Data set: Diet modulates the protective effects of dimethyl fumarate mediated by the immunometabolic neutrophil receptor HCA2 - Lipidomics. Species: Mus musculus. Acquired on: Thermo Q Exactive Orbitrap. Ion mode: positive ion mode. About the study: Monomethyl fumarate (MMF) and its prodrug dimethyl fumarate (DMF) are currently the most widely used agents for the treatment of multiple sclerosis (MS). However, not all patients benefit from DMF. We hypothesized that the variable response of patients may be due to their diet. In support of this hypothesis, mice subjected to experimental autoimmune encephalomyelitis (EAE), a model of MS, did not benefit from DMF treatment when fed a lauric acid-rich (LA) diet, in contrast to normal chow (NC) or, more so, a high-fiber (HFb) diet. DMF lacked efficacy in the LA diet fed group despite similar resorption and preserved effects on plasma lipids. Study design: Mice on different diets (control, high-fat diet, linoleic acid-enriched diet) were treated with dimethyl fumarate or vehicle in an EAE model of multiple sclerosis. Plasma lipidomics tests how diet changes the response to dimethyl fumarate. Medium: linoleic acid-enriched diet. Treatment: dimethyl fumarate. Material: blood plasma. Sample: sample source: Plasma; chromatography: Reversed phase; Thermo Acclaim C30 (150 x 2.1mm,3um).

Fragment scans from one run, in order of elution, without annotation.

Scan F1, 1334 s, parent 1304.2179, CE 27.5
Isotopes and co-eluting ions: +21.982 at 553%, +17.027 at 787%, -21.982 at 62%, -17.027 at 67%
91.948 / 72 | 91.954 / 97 | 147.118 / 38 | 161.132 / 26 | 369.354 / 100 | 370.356 / 32 | 420.486 / 26 | 685.605 / 25 | 841.331 / 27 | 1076.986 / 26

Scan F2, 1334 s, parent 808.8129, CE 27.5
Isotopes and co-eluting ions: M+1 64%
57.070 / 97 | 71.086 / 80 | 83.086 / 100 | 91.948 / 86 | 91.954 / 93 | 97.101 / 68 | 111.117 / 70 | 184.073 / 63 | 309.273 / 52 | 563.582 / 66

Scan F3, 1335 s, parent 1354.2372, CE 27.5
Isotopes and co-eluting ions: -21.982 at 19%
147.118 / 5 | 333.277 / 55 | 369.351 / 19 | 675.605 / 6 | 701.623 / 100 | 711.112 / 4 | 878.235 / 5 | 1009.157 / 4 | 1034.932 / 5 | 1119.928 / 5

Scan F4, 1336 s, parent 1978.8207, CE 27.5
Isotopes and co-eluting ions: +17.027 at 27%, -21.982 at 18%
147.117 / 14 | 161.133 / 14 | 175.149 / 7 | 215.181 / 6 | 243.212 / 6 | 369.352 / 100 | 370.356 / 54 | 671.585 / 6 | 673.592 / 17 | 675.611 / 7

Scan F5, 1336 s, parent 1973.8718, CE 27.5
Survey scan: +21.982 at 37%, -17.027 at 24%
147.117 / 9 | 149.132 / 5 | 161.133 / 12 | 189.164 / 4 | 233.227 / 5 | 243.211 / 6 | 287.273 / 5 | 369.353 / 100 | 370.355 / 16 | 635.609 / 5

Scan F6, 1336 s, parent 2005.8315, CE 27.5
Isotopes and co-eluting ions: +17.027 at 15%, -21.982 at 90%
147.117 / 17 | 161.133 / 17 | 333.277 / 17 | 369.352 / 100 | 370.356 / 81 | 371.363 / 20 | 673.588 / 20 | 701.626 / 39 | 702.634 / 17 | 1308.639 / 13

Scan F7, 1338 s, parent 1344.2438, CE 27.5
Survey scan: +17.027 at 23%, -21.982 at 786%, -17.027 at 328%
213.959 / 15 | 369.353 / 100 | 370.355 / 17 | 388.744 / 17 | 403.056 / 16 | 436.022 / 16 | 527.107 / 15 | 666.160 / 16 | 724.281 / 16 | 1203.350 / 18

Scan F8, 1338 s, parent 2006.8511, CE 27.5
150.373 / 5 | 161.133 / 5 | 307.261 / 14 | 328.976 / 5 | 333.277 / 29 | 369.356 / 8 | 370.358 / 9 | 675.605 / 25 | 701.623 / 100 | 702.628 / 22

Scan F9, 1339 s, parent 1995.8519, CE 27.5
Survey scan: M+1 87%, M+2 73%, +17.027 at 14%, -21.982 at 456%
138.500 / 25 | 138.830 / 23 | 160.906 / 37 | 246.050 / 40 | 253.355 / 35 | 294.082 / 40 | 369.355 / 100 | 375.862 / 52 | 675.613 / 53

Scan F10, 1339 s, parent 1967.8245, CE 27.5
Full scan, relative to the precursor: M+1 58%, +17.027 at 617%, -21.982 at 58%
172.536 / 52 | 185.138 / 46 | 200.483 / 53 | 235.489 / 55 | 369.355 / 100 | 675.610 / 84 | 711.706 / 75

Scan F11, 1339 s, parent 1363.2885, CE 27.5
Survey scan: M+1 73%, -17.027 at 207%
115.915 / 36 | 121.868 / 34 | 182.008 / 47 | 229.080 / 50 | 369.352 / 100 | 439.746 / 48 | 495.865 / 46 | 580.974 / 47 | 707.835 / 51 | 764.021 / 51

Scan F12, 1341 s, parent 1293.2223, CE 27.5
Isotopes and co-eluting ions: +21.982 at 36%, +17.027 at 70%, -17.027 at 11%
91.948 / 40 | 91.955 / 46 | 161.133 / 21 | 176.815 / 12 | 369.353 / 100 | 399.350 / 15 | 695.817 / 15 | 760.467 / 17 | 855.177 / 17 | 1198.233 / 16
